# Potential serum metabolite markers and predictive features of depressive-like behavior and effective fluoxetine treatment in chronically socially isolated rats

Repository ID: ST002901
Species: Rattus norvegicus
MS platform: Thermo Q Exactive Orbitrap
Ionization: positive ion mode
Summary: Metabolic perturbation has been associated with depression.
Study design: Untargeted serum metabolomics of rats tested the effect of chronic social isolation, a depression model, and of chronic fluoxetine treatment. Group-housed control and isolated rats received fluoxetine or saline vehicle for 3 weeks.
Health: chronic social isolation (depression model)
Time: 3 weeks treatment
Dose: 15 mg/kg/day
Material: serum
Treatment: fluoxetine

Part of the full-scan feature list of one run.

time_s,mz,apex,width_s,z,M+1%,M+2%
1015,76.0392,2.4e5,99,-,-,-
1015,347.1365,2.2e5,13,-,-,-
1015,136.0996,2.0e5,13,-,-,-
1015,369.2484,1.9e5,13,-,-,-
1015,258.1093,1.9e5,16,-,-,-
1015,247.0368,1.9e5,13,-,-,-
1015,111.0914,1.5e5,16,-,-,-
1015,154.1295,1.3e5,13,-,-,-
1015,399.1433,1.3e5,13,-,-,-
1015,74.0232,1.3e5,10,-,-,-
1015,527.2496,1.1e5,13,-,-,-
1015,113.0595,9.6e4,13,-,-,-
1015,369.1181,7.6e4,13,-,-,-
1015,126.0660,7.0e4,303,-,-,-
1015,118.0648,6.8e4,596,-,-,-
1015,67.0542,6.0e4,13,-,-,-
1015,215.0871,5.7e4,13,-,-,-
1015,173.1282,5.4e4,82,-,-,-
1015,156.1016,5.3e4,26,-,-,-
1015,171.1123,5.0e4,13,-,-,-
1015,811.5996,3.4e4,72,-,-,-
1015,94.0650,3.4e4,20,-,-,-
1015,213.1593,3.0e4,119,-,-,-
1015,546.3516,3.0e4,49,-,-,-
1015,661.3273,2.8e4,13,-,-,-
1015,103.0581,2.6e4,63,-,-,-
1015,75.0570,2.6e4,23,-,-,-
1015,254.0933,2.5e4,165,-,-,-
1019,83.0579,4.3e5,20,-,-,-
1019,337.1811,6.3e4,16,-,-,-
1019,783.5686,3.5e4,46,-,-,-
1019,212.0948,2.8e4,23,-,-,-
1022,72.0444,2.6e4,13,-,-,-
1025,123.5941,2.9e5,17,-,-,-
1025,205.1543,2.6e5,17,-,-,-
1028,132.1017,9.9e5,13,-,-,-
1028,241.1289,6.6e5,13,-,-,-
1028,121.0683,5.5e4,16,-,-,-
1028,229.1543,4.3e4,13,-,-,-
1028,171.0761,2.3e4,105,-,-,-
1032,70.0651,8.2e5,10,1,9,-
1032,74.0599,6.0e5,26,-,-,-
1032,260.1962,6.7e4,13,-,-,-
1032,187.1439,4.8e4,13,-,-,-
1032,102.0337,2.8e4,56,-,-,-
1032,223.1060,2.6e4,63,-,-,-
1035,190.1564,4.2e5,10,-,-,-
1035,83.0565,2.1e5,13,-,-,-
1035,83.0682,5.8e4,59,-,-,-
1035,139.0863,3.8e4,59,-,-,-
1035,165.0464,3.7e4,50,-,-,-
1035,154.0859,3.4e4,188,-,-,-
1035,145.1050,2.7e4,99,-,-,-
1035,167.0812,2.6e4,43,-,-,-
1035,238.0799,2.6e4,39,-,-,-
1035,139.1227,2.5e4,375,-,-,-
1035,182.0809,2.2e4,33,-,-,-
1038,164.0736,1.0e6,16,-,-,-
1038,128.0704,6.6e5,33,1,8,-
1038,265.1862,5.4e5,13,-,-,-
1038,177.0606,4.9e5,20,-,-,-
1038,144.1380,4.0e5,13,-,-,-
1038,155.0787,3.2e5,16,-,-,-
1038,76.0392,2.4e5,20,-,-,-
1038,134.0939,2.0e5,13,-,-,-
1038,116.0896,1.6e5,13,-,-,-
1038,233.0213,1.2e5,13,-,-,-
1038,319.1052,1.1e5,13,-,-,-
1038,211.1411,1.1e5,16,-,-,-
1038,116.0658,9.6e4,13,-,-,-
1038,331.1320,8.6e4,13,-,-,-
1038,341.0872,7.8e4,13,-,-,-
1038,309.1502,6.3e4,13,-,-,-
1038,126.0183,4.7e4,306,-,-,-
1038,729.8501,4.2e4,13,-,-,-
1038,158.0809,4.0e4,59,-,-,-
1038,246.1329,3.9e4,99,-,-,-
1038,83.0807,3.7e4,36,-,-,-
1038,221.0916,3.3e4,82,-,-,-
1038,182.0089,3.3e4,125,-,-,-
1038,163.1154,3.0e4,39,-,-,-
1038,83.0755,2.6e4,43,-,-,-
1038,129.1044,2.5e4,56,-,-,-
1038,258.0751,2.5e4,13,-,-,-
1038,166.0973,2.5e4,53,-,-,-
1038,122.5469,2.5e4,49,-,-,-
1038,135.0874,2.4e4,43,-,-,-
1038,77.0911,2.4e4,273,-,-,-
1038,160.0754,2.2e4,79,-,-,-
1038,166.1223,2.1e4,36,-,-,-
1038,186.1120,2.1e4,26,-,-,-
1038,186.1485,1.9e4,33,-,-,-
1038,156.0717,1.9e4,82,-,-,-
1042,144.9818,6.1e5,20,-,-,-
1042,114.0660,5.8e5,63,-,-,-
1042,83.0576,4.3e5,76,-,-,-
1042,104.0704,3.2e5,30,-,-,-
1042,256.2992,1.2e5,748,-,-,-
1042,150.0581,1.1e5,188,-,-,-
1042,157.0969,5.5e4,99,-,-,-
1042,196.1256,3.5e4,53,-,-,-
1042,255.0031,3.1e4,16,-,-,-
1042,178.0706,3.0e4,112,-,-,-
1042,75.0570,2.9e4,23,-,-,-
1042,153.1019,2.4e4,26,-,-,-
1042,149.0231,2.4e4,46,-,-,-
1042,133.0631,2.2e4,86,-,-,-
1045,132.1017,1.2e6,148,1,8,-
1045,74.0600,6.4e5,145,-,-,-
1045,244.1285,2.2e5,16,-,-,-
1045,164.0665,2.9e4,82,-,-,-
1045,136.0866,2.8e4,16,-,-,-
1045,195.9931,2.5e4,53,-,-,-
1045,269.2101,2.4e4,49,-,-,-
1045,122.0598,2.3e4,158,-,-,-
1045,151.0859,2.1e4,26,-,-,-
1048,153.1131,1.9e5,16,-,-,-
1051,128.0704,6.8e5,46,-,-,-
1051,105.0424,5.4e5,23,-,-,-
1051,120.0653,3.0e5,201,-,-,-
1051,112.0993,4.6e4,20,-,-,-
1051,213.0977,3.7e4,16,-,-,-
1051,215.1249,3.0e4,99,-,-,-
1051,202.1070,2.5e4,336,-,-,-
1051,170.0809,2.1e4,59,-,-,-
1051,147.0761,2.0e4,56,-,-,-
1055,144.9818,6.3e5,13,-,-,-
1055,130.1588,5.1e5,43,-,-,-
1055,141.1132,3.6e5,33,-,-,-
1055,76.0392,2.2e5,230,-,-,-
1055,61.0286,1.8e5,287,-,-,-
1055,195.1600,8.8e4,16,-,-,-
1055,168.0651,4.0e4,129,-,-,-
1055,86.0234,2.0e4,184,-,-,-
1055,354.9308,1.9e4,175,-,-,-
1058,260.1708,3.4e4,16,-,-,-
1058,80.0368,2.3e4,119,-,-,-
1061,100.0719,2.8e4,59,-,-,-
1061,137.1070,2.2e4,138,-,-,-
1061,138.0660,1.8e4,20,-,-,-
1065,163.1074,3.3e5,13,-,-,-
1065,170.1648,2.5e5,17,-,-,-
1065,145.0969,4.8e4,33,-,-,-
1068,187.1074,3.2e4,79,-,-,-
1068,152.0357,2.0e4,168,-,-,-
1068,106.0860,1.9e4,138,-,-,-
1071,74.0964,1.5e6,17,-,-,-
1071,81.0426,3.0e4,46,-,-,-
1071,582.2913,1.8e4,43,-,-,-
1075,151.6253,8.7e5,13,2,15,-
1075,144.9819,7.2e5,50,-,-,-
1075,60.0558,3.8e5,53,-,-,-
1075,209.9456,3.7e4,99,-,-,-
1075,302.2431,3.6e4,13,-,-,-
1075,141.0656,3.3e4,263,-,-,-
1075,113.9633,3.0e4,99,-,-,-
1078,189.1343,3.0e5,13,-,-,-
1078,295.1493,9.9e4,23,-,-,-
1078,150.0911,2.6e4,471,-,-,-
1078,232.1175,2.1e4,53,-,-,-
1081,83.0411,3.5e4,33,-,-,-
1084,64.0159,8.8e5,30,1,4,-
1084,257.3026,2.7e4,105,-,-,-
1084,147.1619,2.3e4,135,-,-,-
1088,331.1465,6.9e5,13,1,11,-
1088,130.0861,6.3e5,59,-,-,-
1088,241.0990,4.8e5,920,-,-,-
1088,291.1541,4.4e5,13,-,-,-
1088,141.1132,3.1e5,17,-,-,-
1088,232.1399,2.7e5,13,-,-,-
1088,259.2122,2.5e5,13,-,-,-
1088,353.1285,1.6e5,13,-,-,-
1088,317.1788,1.3e5,13,-,-,-
1088,273.1435,8.9e4,13,-,-,-
1088,281.1941,7.5e4,13,-,-,-
1088,239.0968,4.8e4,86,-,-,-
1088,217.1041,3.6e4,102,-,-,-
1088,123.0912,3.5e4,30,-,-,-
1088,242.0751,2.6e4,230,-,-,-
1088,204.1227,2.2e4,152,-,-,-
1091,61.0398,1.3e6,184,-,-,-
1091,90.0912,7.6e5,524,1,6,-
1091,128.0704,5.5e5,92,-,-,-
1091,130.1588,5.2e5,26,-,-,-
1091,104.0704,3.1e5,46,-,-,-
1091,129.1384,2.9e5,155,1,9,-
1091,122.0710,1.0e5,17,-,-,-
1091,251.1850,5.9e4,260,-,-,-
1091,238.1149,3.6e4,534,-,-,-
1091,210.0570,3.5e4,267,-,-,-
1091,115.0539,2.3e4,79,-,-,-
1091,136.0479,2.3e4,63,-,-,-
1091,632.8150,2.2e4,30,-,-,-
1091,103.0581,2.2e4,270,-,-,-
1091,165.1019,2.0e4,122,-,-,-
1091,68.0495,2.0e4,69,-,-,-
1091,171.1125,1.9e4,63,-,-,-
1091,201.0730,1.9e4,23,-,-,-
1094,139.0975,8.9e5,17,1,6,-
1094,226.9509,1.0e5,188,-,-,-
